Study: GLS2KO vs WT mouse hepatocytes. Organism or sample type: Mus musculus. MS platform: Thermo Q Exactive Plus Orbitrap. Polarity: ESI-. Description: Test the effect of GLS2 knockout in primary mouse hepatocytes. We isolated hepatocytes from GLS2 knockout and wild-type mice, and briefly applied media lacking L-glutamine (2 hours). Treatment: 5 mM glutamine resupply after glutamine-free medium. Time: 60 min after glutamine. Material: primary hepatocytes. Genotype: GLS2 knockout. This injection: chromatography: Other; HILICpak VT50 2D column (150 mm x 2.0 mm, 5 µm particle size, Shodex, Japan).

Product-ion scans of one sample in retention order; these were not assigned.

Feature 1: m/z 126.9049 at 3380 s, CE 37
strong (>30%): 126.9050

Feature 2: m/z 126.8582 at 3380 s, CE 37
strong (>30%): 126.9051
weak (<5%): 127.0496

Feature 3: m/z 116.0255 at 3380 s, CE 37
strong (>30%): 89.0145 116.0256
medium (5-30%): 51.2535 84.6575 96.1840

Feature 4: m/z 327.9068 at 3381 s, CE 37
strong (>30%): 126.9052

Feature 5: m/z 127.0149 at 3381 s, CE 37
strong (>30%): 126.9051
weak (<5%): 127.0495

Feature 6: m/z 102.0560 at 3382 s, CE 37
strong (>30%): 102.0561
medium (5-30%): 69.0903

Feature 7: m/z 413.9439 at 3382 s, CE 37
strong (>30%): 126.9051
weak (<5%): 89.8228 90.3117 99.2589 166.1113 218.6494 324.0471

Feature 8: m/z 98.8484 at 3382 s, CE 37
strong (>30%): 82.9542

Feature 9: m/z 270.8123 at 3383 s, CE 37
strong (>30%): 126.9050
weak (<5%): 70.7961 270.8119

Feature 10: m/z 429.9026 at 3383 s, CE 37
strong (>30%): 126.9050
weak (<5%): 68.2316 182.0753 332.0664

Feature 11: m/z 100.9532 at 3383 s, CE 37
strong (>30%): 84.9513

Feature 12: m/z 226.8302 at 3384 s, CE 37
strong (>30%): 99.9258 226.8305
